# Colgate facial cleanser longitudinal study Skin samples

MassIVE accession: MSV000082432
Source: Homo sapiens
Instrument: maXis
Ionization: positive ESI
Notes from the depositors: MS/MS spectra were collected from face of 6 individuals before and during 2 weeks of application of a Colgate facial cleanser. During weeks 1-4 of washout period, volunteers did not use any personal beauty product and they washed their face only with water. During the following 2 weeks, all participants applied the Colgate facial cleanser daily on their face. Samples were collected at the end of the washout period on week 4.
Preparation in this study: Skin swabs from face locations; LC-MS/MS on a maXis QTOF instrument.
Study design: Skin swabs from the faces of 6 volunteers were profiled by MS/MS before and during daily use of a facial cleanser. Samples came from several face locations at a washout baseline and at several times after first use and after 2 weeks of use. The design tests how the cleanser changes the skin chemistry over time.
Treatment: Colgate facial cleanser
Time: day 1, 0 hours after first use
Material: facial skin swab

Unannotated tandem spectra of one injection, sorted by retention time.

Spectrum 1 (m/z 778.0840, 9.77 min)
{694.0073, 100} {174.1656, 33} {561.9617, 31} {191.1735, 28} {695.0225, 26} {736.0416, 22} {157.1179, 22} {147.1136, 21} {231.1494, 21} {267.2339, 20} {449.9745, 20} {283.0514, 20} {219.2188, 19} {281.2604, 19} {338.9347, 19} {115.1106, 19} {237.1399, 19} {254.9591, 19} {297.9201, 18} {440.0134, 18} {176.1358, 17} {307.1378, 17} {175.1272, 17} {242.2006, 16} {108.0859, 16} {429.9630, 16} {195.0910, 15} {371.1033, 15} {776.5768, 15} {280.0540, 15} {269.2390, 14} {359.0301, 14} {533.3087, 14} {240.1329, 14} {442.9726, 13} {282.2613, 13}

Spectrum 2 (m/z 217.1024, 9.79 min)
{217.1030, 100} {174.0922, 7}

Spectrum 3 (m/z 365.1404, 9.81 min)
{173.1447, 100} {317.3090, 71} {305.1734, 67} {329.1956, 67} {103.0369, 64} {223.1202, 61} {191.1073, 51} {165.0745, 47} {304.1500, 14}

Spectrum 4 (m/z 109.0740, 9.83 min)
{109.0768, 100} {108.0803, 20} {109.1027, 11}

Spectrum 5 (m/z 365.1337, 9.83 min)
{99.0751, 100} {305.1776, 99} {363.2633, 67} {87.0424, 63} {227.1079, 58} {247.1712, 57} {113.0568, 56} {291.1217, 51} {181.1022, 49} {251.1822, 48} {178.0750, 47} {363.2305, 45} {348.0555, 30} {245.1517, 25}

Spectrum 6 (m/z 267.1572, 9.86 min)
{267.1552, 100} {249.1537, 14} {123.0800, 12} {231.1258, 11} {165.0882, 9} {197.1469, 8} {135.0770, 7} {209.1174, 7} {191.1799, 6}

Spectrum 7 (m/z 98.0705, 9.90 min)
{98.0706, 100} {97.0739, 13} {98.1410, 5} {98.2067, 2}

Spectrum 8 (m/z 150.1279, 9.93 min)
{150.1247, 100} {91.0522, 28}

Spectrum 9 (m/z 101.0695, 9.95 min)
{101.0687, 100} {100.5115, 4}

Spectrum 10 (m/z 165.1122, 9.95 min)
{165.1115, 100} {149.0746, 15} {143.9982, 11}

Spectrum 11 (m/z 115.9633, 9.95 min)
{115.9634, 100} {115.5785, 20}

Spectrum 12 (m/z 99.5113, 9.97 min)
{97.0082, 100} {87.0007, 47} {90.9442, 43}

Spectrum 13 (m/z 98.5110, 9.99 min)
{87.0025, 100} {88.9555, 52} {96.0136, 49} {90.9482, 42} {92.9429, 26} {91.9678, 25}

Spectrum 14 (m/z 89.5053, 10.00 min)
{87.0029, 100} {77.9970, 15}
